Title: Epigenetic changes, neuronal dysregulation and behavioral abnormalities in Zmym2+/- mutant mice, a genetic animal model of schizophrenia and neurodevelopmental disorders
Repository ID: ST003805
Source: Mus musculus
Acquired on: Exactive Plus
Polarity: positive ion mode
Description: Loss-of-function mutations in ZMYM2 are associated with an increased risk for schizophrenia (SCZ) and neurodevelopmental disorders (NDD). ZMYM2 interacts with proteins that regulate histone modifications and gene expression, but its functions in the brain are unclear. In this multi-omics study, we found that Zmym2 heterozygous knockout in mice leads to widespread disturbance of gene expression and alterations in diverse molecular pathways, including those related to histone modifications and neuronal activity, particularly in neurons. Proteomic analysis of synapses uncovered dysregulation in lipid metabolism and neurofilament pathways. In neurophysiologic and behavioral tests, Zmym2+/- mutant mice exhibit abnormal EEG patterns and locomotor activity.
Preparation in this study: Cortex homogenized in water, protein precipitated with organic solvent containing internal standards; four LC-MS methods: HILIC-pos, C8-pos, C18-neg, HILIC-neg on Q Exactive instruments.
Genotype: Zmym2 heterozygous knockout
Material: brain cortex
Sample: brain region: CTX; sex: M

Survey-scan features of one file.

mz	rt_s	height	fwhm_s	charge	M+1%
674.605	593	7.6e4	5	-	-
935.654	593	4.9e5	5	1	51
848.168	593	2.3e5	3	2	59
421.336	593	1.4e5	38	-	-
783.574	593	1.4e5	5	1	57
929.637	593	1.3e5	4	-	-
610.506	593	9.6e4	14	-	-
785.670	593	9.3e4	11	-	-
612.521	593	8.8e4	15	-	-
891.668	593	8.0e4	4	-	-
986.649	593	8.0e4	3	-	-
486.380	593	7.5e4	13	-	-
484.400	593	1.5e5	293	-	-
453.395	593	8.8e4	12	-	-
626.500	593	8.8e4	22	-	-
613.559	593	7.6e4	1	-	-
919.666	594	2.6e5	4	-	-
598.541	594	1.7e5	9	1	50
746.608	594	1.7e5	3	1	64
757.639	594	1.2e5	4	-	-
556.459	594	1.1e5	14	-	-
770.608	594	1.1e5	5	-	-
851.611	594	9.2e4	3	-	-
582.510	594	9.2e4	26	-	-
706.684	594	2.6e5	3	1	43
937.658	594	9.8e4	4	-	-
787.606	595	7.5e4	9	-	-
816.703	595	4.9e5	4	1	28
686.585	595	2.1e5	5	1	56
465.468	595	8.7e4	6	-	-
631.567	595	8.5e4	5	-	-
662.610	595	7.7e4	2	-	-
838.555	595	7.6e4	22	-	-
854.712	595	4.2e5	4	1	55
790.562	595	1.1e5	7	-	-
774.638	595	4.6e5	3	1	52
754.573	595	2.6e5	3	1	47
680.620	595	2.3e5	5	1	50
666.604	596	6.3e5	4	1	50
671.560	596	6.3e5	4	-	-
800.698	596	2.6e5	4	-	-
824.618	596	1.6e5	3	1	53
888.646	596	1.4e5	3	-	-
653.549	596	1.2e5	5	-	-
482.494	596	1.1e5	4	-	-
858.527	596	8.3e4	24	-	-
798.638	596	1.5e5	5	1	46
437.362	596	8.1e4	5	-	-
822.680	596	5.6e5	4	1	51
661.540	596	4.7e5	5	1	45
672.564	596	2.8e5	4	1	23
687.535	596	1.0e5	3	-	-
777.560	596	8.5e4	5	-	-
826.631	596	7.8e4	3	-	-
624.629	597	1.3e5	4	-	-
677.514	597	1.1e5	4	-	-
847.685	597	9.2e4	4	-	-
625.633	597	8.4e4	2	-	-
603.497	597	8.3e4	5	-	-
830.606	597	3.1e5	3	1	57
646.612	597	9.3e4	3	-	-
852.591	597	1.3e5	3	1	50
686.440	598	7.9e4	6	-	-
696.504	598	7.5e4	21	-	-
868.681	598	6.9e5	5	1	61
936.618	598	3.7e5	3	1	57
914.635	598	1.6e5	3	1	57
930.603	598	1.3e5	3	1	46
793.618	598	8.6e4	2	-	-
691.608	598	7.5e4	3	-	-
790.678	599	5.3e5	3	1	51
827.702	599	1.5e5	4	-	-
870.558	599	7.6e4	7	-	-
802.571	600	4.9e5	6	1	49
800.655	600	4.9e5	4	1	39
892.684	600	3.6e5	2	1	80
632.635	600	3.0e5	4	-	-
838.689	600	1.3e5	2	-	-
668.656	600	3.7e5	4	-	-
919.659	600	2.0e5	5	-	-
690.637	600	1.0e5	6	1	49
796.555	600	8.9e4	5	-	-
824.655	600	1.1e5	7	-	-
806.571	600	9.9e4	22	-	-
596.490	600	8.6e4	33	-	-
913.641	600	8.2e4	2	-	-
843.741	600	6.0e5	3	1	56
650.646	600	4.9e5	3	1	49
902.669	600	1.8e5	4	-	-
669.659	601	2.0e5	3	-	-
633.638	601	1.4e5	4	-	-
587.546	601	1.4e5	16	-	-
330.301	601	1.1e5	38	-	-
920.664	601	1.0e5	4	-	-
621.630	601	1.3e5	4	1	49
414.358	601	1.3e5	12	-	-
228.196	601	9.7e4	295	-	-
896.652	601	8.3e4	5	-	-
894.695	601	1.3e5	4	-	-
648.594	601	9.7e4	4	-	-
